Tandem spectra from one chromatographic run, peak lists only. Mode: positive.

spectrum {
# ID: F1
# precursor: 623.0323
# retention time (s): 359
mz                  Relative intensity
623.0316            100
559.0193            4
558.0158            37
541.0079            12
540.0056            98
478.9901            5
477.9901            37
475.9918            21
457.9840            5
455.9880            19
415.9723            15
413.9776            12
393.9702            22
391.9740            4
373.9643            4
353.9563            5
351.9594            6
331.9526            12
329.9558            4
290.9263            4
289.9415            5
}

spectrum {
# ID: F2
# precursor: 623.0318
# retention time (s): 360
mz                  Relative intensity
623.0322            85
559.0196            4
558.0164            30
541.0073            11
540.0062            100
478.9861            4
477.9898            36
475.9935            24
457.9847            5
455.9876            23
415.9732            14
413.9765            15
395.9684            3
393.9707            19
373.9640            6
371.9680            3
353.9570            5
352.9480            3
351.9585            9
333.9486            4
331.9525            12
329.9571            5
311.9475            3
309.9512            3
292.9244            3
291.9372            5
290.9272            3
289.9439            7
287.9501            4
269.9362            5
204.9743            3
125.9912            4
}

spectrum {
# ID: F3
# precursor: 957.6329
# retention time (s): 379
mz                  Relative intensity
957.6310            100
955.5840            1
954.6743            1
953.6707            1
768.4592            1
497.2812            1
487.3500            1
457.3653            2
457.3214            1
447.3077            1
251.1995            1
223.1529            1
189.0875            1
181.0822            1
178.1096            1
177.1132            2
149.0949            1
133.0872            3
111.0794            1
99.0437             1
}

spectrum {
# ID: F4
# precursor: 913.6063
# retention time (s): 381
mz                  Relative intensity
913.6066            100
459.3482            1
458.3685            2
457.3671            6
177.1125            1
133.0863            1
}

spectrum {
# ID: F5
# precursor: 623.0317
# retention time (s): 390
mz                  Relative intensity
623.0311            92
559.0212            4
558.0155            36
541.0078            11
540.0055            100
478.9861            4
477.9889            37
475.9925            23
457.9813            6
455.9867            19
415.9724            13
413.9770            18
395.9676            4
393.9703            24
391.9751            4
353.9537            5
352.9438            4
351.9595            10
333.9546            4
331.9544            13
329.9564            4
309.9540            4
290.9265            3
289.9410            7
287.9470            4
269.9376            4
}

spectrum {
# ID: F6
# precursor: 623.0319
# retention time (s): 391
mz                  Relative intensity
623.0306            95
559.0181            4
558.0162            34
541.0067            12
540.0050            100
478.9840            3
477.9892            37
475.9922            22
457.9818            7
455.9861            22
415.9713            13
413.9766            15
411.9781            4
395.9651            4
393.9684            23
373.9639            6
353.9560            6
352.9429            4
351.9597            9
333.9458            3
331.9526            13
329.9595            4
291.9395            4
290.9270            5
289.9432            7
287.9459            4
269.9357            4
}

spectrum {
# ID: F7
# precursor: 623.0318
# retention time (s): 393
mz                  Relative intensity
623.0319            93
559.0172            4
558.0154            36
541.0095            11
540.0060            100
478.9865            3
477.9893            39
475.9935            24
457.9816            5
455.9868            18
415.9739            13
413.9762            17
411.9789            3
395.9656            4
393.9709            19
373.9633            5
353.9545            5
352.9457            3
351.9613            9
333.9489            5
331.9533            10
329.9586            4
311.9525            3
291.9420            4
290.9253            3
289.9444            8
287.9460            4
274.9330            4
269.9385            4
204.9740            3
}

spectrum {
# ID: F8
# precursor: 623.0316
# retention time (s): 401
mz                  Relative intensity
623.0312            98
607.2534            6
559.0190            4
558.0151            31
541.0086            12
540.0043            100
495.9980            4
478.9849            5
477.9892            38
475.9922            21
457.9825            7
455.9881            19
415.9715            15
413.9784            13
395.9676            4
393.9695            25
373.9632            4
353.9542            5
351.9591            11
333.9523            4
331.9528            12
291.9394            4
290.9286            4
289.9433            8
287.9478            5
245.9369            4
}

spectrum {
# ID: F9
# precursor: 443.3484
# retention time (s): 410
mz                  Relative intensity
443.3435            100
425.3435            21
407.3312            14
287.2005            12
229.1590            12
219.1727            14
217.1615            19
205.1560            16
203.1771            11
201.1650            12
195.1154            12
191.1812            15
189.1651            19
187.1474            14
185.1317            11
181.1208            12
177.1284            15
175.1455            16
175.1103            20
173.1329            14
165.0897            23
163.1440            14
163.1112            17
161.1319            17
159.1158            15
149.1333            23
147.1169            21
145.1018            15
137.1326            12
135.1165            22
133.1001            13
123.1139            14
121.0999            14
109.1010            19
107.0878            12
105.0714            12
}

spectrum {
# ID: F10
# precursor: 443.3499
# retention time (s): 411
mz                  Relative intensity
443.3480            100
425.3421            25
407.3301            14
315.2285            12
285.1865            10
271.2061            7
253.1951            12
229.1592            8
225.1630            9
215.1412            8
201.1281            9
197.1319            11
191.1069            8
189.1633            10
189.1275            9
185.1335            8
175.1116            15
173.1323            7
173.0967            10
171.1169            8
163.1099            7
161.1332            12
161.0972            7
159.1184            16
157.1003            17
155.1431            9
149.1314            18
147.1173            21
145.1008            12
135.1165            14
133.1010            21
131.0864            9
123.1150            7
121.1011            9
119.0857            7
107.0849            10
}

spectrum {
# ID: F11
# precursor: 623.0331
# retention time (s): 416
mz                  Relative intensity
623.0318            100
607.2529            5
559.0192            4
558.0168            35
547.2303            5
541.0088            10
540.0057            98
477.9886            41
475.9941            24
457.9812            8
455.9864            19
437.3407            4
415.9733            14
413.9777            14
411.9798            4
393.9703            21
373.9664            4
353.9548            5
351.9595            7
333.9498            4
331.9550            10
311.9472            3
291.9381            6
289.9417            6
287.9464            4
269.9361            5
203.1783            4
201.1627            4
}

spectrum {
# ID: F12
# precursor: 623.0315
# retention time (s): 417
mz                  Relative intensity
623.0319            91
620.4420            4
608.2585            7
607.2537            24
589.2440            9
575.2282            8
559.0190            4
558.0182            32
548.2365            4
547.2325            13
541.0087            14
540.0052            100
529.2216            4
502.1980            4
501.2271            4
478.9814            4
477.9890            40
475.9928            27
457.9849            6
455.9865            20
415.9716            15
413.9752            14
395.9658            4
393.9697            20
373.9623            4
353.9567            5
352.9437            3
351.9594            9
333.9518            3
331.9534            13
329.9571            4
291.9382            5
289.9429            5
287.9450            6
269.9364            4
245.9377            4
}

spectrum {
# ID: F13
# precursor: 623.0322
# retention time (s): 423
mz                  Relative intensity
623.0322            98
558.0151            35
541.0077            11
540.0052            100
478.9896            5
477.9880            41
475.9944            19
457.9809            7
455.9885            18
415.9718            14
413.9774            10
393.9702            18
373.9655            5
353.9558            5
351.9588            7
331.9535            9
329.9558            4
291.9409            4
290.9291            5
289.9433            6
287.9455            5
269.9358            5
}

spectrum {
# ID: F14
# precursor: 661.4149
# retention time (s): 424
mz                  Relative intensity
661.4142            100
659.4340            6
641.4352            2
623.4277            2
605.3485            2
591.3544            2
590.3562            8
589.3547            23
548.3339            4
535.3138            2
534.3167            2
477.2800            2
476.2731            11
462.2607            5
449.2593            2
435.2471            2
430.2698            2
377.1982            3
349.2079            3
335.1944            2
329.0757            3
277.1546            2
263.1435            2
222.1070            4
203.1473            2
201.1668            2
191.1792            2
189.1635            2
183.1093            2
175.1443            3
173.1300            2
165.0942            2
159.1163            2
152.0738            2
147.1132            2
133.0995            3
}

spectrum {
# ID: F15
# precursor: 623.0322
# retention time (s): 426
mz                  Relative intensity
623.0311            100
558.0164            32
541.0080            13
540.0059            97
478.9868            5
477.9888            39
475.9915            23
457.9828            6
455.9876            18
415.9718            13
413.9756            12
395.9641            4
393.9694            20
373.9640            5
353.9560            4
351.9596            11
333.9491            6
331.9543            11
311.9486            3
291.9375            4
290.9254            4
289.9450            6
269.9362            4
248.9785            3
}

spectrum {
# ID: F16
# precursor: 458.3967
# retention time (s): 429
mz                  Relative intensity
458.3984            100
456.3789            20
439.3532            23
411.3304            24
340.2754            46
233.1893            34
229.1925            23
207.1738            43
203.1042            22
201.1603            24
199.1480            26
191.1785            31
189.1654            38
189.1294            21
187.1113            20
177.1643            40
175.1499            21
175.1144            33
173.1342            28
173.0945            25
171.1167            26
161.1309            24
159.1161            28
149.1299            44
147.1165            46
147.0793            21
145.1005            24
135.1138            47
135.0810            23
133.0994            35
123.1168            49
121.1017            36
119.0842            28
109.1001            25
107.0848            29
95.0855             24
}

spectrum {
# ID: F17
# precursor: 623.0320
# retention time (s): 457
mz                  Relative intensity
623.0317            98
559.0170            5
558.0153            30
541.0090            11
540.0054            100
478.9931            4
477.9886            34
475.9930            21
457.9816            6
455.9871            19
415.9714            13
413.9784            11
395.9671            4
393.9689            21
373.9641            4
352.9427            4
351.9590            7
333.9526            4
331.9549            10
311.9464            4
290.9288            4
289.9409            6
287.9464            4
269.9361            3
}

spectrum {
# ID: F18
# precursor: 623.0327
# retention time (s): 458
mz                  Relative intensity
623.0314            94
621.2748            5
558.0175            27
541.0080            10
540.0058            100
478.9908            5
477.9895            37
475.9938            19
457.9801            6
455.9850            16
415.9729            13
413.9764            13
395.9650            4
393.9701            23
353.9537            4
351.9595            9
333.9527            3
331.9561            9
329.9612            3
311.9483            4
289.9425            8
287.9467            4
269.9377            3
245.9366            4
}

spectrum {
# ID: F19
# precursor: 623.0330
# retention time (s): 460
mz                  Relative intensity
623.0323            92
559.0241            4
558.0163            34
541.0114            11
540.0065            100
478.9883            4
477.9902            30
475.9934            20
457.9842            5
455.9885            19
415.9723            14
413.9758            13
411.9814            3
395.9630            4
393.9714            20
353.9542            4
351.9618            8
333.9483            5
331.9543            11
311.9467            3
291.9397            6
290.9285            3
289.9429            6
125.9915            4
}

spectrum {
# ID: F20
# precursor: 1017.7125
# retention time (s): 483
mz                  Relative intensity
524.3793            5
523.3751            27
522.3618            9
521.3611            33
520.3478            6
519.3439            20
518.4169            2
517.3864            3
501.4114            3
500.4091            9
497.3622            3
484.3872            10
483.3839            30
439.3560            4
438.3461            2
437.3418            5
425.3683            5
424.3653            30
423.3620            100
421.3446            5
406.3524            5
405.3514            14
396.3728            3
395.3668            8
220.2138            3
219.2102            15
219.1732            3
217.1568            3
205.1946            10
205.1588            10
203.1439            4
189.1632            4
175.1122            4
149.1320            2
149.0952            3
109.1024            3
}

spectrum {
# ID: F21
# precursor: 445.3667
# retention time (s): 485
mz                  Relative intensity
445.3629            63
427.3564            70
425.3426            86
409.3483            57
387.3627            68
381.3498            50
269.1890            61
251.1793            50
241.1957            62
227.1414            54
215.1408            53
211.1491            59
199.1503            48
191.1448            44
187.1488            76
185.1330            49
175.1105            52
173.1318            82
173.0952            54
165.0894            56
159.1170            87
157.1003            78
153.0903            58
149.1312            83
147.1164            98
145.1030            100
137.0972            49
135.1174            57
135.0810            77
133.1008            57
131.0844            44
119.0840            50
109.1014            80
107.0853            60
105.0686            45
95.0864             55
}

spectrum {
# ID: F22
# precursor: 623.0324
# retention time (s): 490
mz                  Relative intensity
623.0310            100
559.0271            4
558.0159            31
541.0112            10
540.0060            97
477.9890            39
475.9938            21
457.9831            8
455.9856            15
415.9725            16
413.9781            13
395.9648            4
393.9707            20
391.9766            4
373.9620            4
353.9572            5
351.9608            9
331.9542            13
291.9405            5
289.9434            8
287.9490            4
269.9374            5
125.9911            4
}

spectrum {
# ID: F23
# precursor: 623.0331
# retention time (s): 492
mz                  Relative intensity
623.0320            85
558.0177            29
541.0092            9
540.0057            100
478.9847            5
477.9903            36
475.9922            24
457.9846            6
455.9866            14
415.9722            15
413.9770            13
395.9668            5
393.9703            20
373.9629            5
353.9557            4
351.9622            7
333.9495            4
331.9534            13
329.9559            4
311.9482            3
291.9386            4
290.9293            4
289.9432            7
287.9482            4
}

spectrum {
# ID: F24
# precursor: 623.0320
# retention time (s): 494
mz                  Relative intensity
623.0309            100
559.0240            6
558.0154            32
541.0084            13
540.0063            100
478.9812            4
477.9873            46
475.9916            21
457.9839            5
455.9865            19
423.3639            6
415.9729            14
413.9771            14
395.9645            4
393.9695            21
373.9641            4
351.9595            11
349.9650            4
331.9538            12
311.9464            4
290.9268            4
289.9435            5
287.9450            4
269.9370            4
204.9752            4
}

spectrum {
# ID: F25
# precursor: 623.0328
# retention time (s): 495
mz                  Relative intensity
623.0341            99
559.0220            5
558.0179            34
541.0082            12
540.0069            100
477.9900            41
475.9942            24
457.9857            7
455.9886            19
423.3652            5
415.9741            15
413.9776            11
395.9650            4
393.9717            23
353.9565            4
352.9472            4
351.9593            9
333.9500            4
331.9540            10
329.9547            4
291.9364            4
290.9272            4
289.9448            5
280.1554            7
234.1496            4
}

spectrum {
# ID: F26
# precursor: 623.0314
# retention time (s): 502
mz                  Relative intensity
623.0306            88
621.3054            100
593.2734            5
562.2886            16
561.2855            34
559.0237            3
558.0162            26
541.0088            9
540.0054            82
478.9920            4
477.9888            30
475.9926            19
461.2312            5
457.9807            5
455.9878            15
415.9719            12
413.9760            12
395.9660            4
393.9694            18
373.9644            4
351.9581            7
331.9535            11
289.9437            6
287.9470            4
269.9359            4
}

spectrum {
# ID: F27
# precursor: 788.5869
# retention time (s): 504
mz                  Relative intensity
786.3856            6
785.3986            5
608.5218            6
593.2750            12
592.2670            6
590.5167            5
574.5208            7
533.2546            5
464.3768            6
463.3152            8
347.2908            10
308.2571            15
300.2889            23
292.2579            6
291.2471            8
290.2478            16
282.2787            6
278.2471            7
275.2365            11
274.2517            9
273.2215            10
261.2197            5
257.2280            12
245.2208            7
228.1232            20
210.1120            11
185.0750            6
184.0735            100
175.1114            5
165.0889            4
156.0996            7
149.1331            4
145.1020            7
138.0910            30
126.0921            9
107.0504            5
}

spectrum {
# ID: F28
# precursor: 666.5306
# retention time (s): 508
mz                  Relative intensity
622.0310            8
586.4570            4
585.4522            5
553.4216            8
535.4210            6
465.3331            5
453.3339            5
427.2760            4
417.2650            5
413.2665            4
403.3175            10
403.2485            4
375.2187            9
361.1982            6
347.1859            4
343.1902            5
335.1999            13
317.1850            4
217.1208            4
191.1796            6
189.0901            5
184.1396            4
183.1384            39
182.1252            12
181.1217            100
177.0916            4
175.0762            7
173.1359            4
165.1288            6
163.1127            6
163.0743            4
145.1000            6
137.1320            5
135.1179            7
125.0611            4
111.0444            5
}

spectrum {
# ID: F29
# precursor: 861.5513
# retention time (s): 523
mz                  Relative intensity
861.5523            7
732.4180            6
731.4138            11
676.3556            3
675.3532            11
637.2938            3
620.2894            5
619.2856            14
584.3621            3
583.3689            5
582.2407            6
581.2369            10
564.2339            7
563.2274            20
529.3043            3
528.3042            24
527.3005            77
473.2451            6
472.2405            22
471.2372            80
417.1820            4
416.1780            24
415.1748            100
378.1885            2
267.1234            7
219.1754            7
205.1221            4
163.1110            8
149.0590            6
107.0492            2
}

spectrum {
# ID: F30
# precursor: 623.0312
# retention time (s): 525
mz                  Relative intensity
623.0312            100
559.0179            4
558.0161            34
541.0085            13
540.0061            99
478.9849            4
477.9883            39
475.9947            21
457.9833            6
455.9860            19
433.3694            4
415.9704            13
413.9751            13
393.9701            19
353.9550            6
351.9582            9
331.9539            9
289.9403            4
269.9355            5
}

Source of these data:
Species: Atta texana
MS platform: maXis
Study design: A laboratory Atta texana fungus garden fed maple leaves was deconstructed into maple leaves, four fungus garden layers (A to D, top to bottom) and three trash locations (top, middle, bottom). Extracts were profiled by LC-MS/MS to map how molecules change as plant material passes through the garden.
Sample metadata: material: fungus garden; setting: fungus garden layer D; extract: dichloromethane-methanol (2:1); method: C18 reversed phase LC, maXis Q-TOF, ESI positive
Project: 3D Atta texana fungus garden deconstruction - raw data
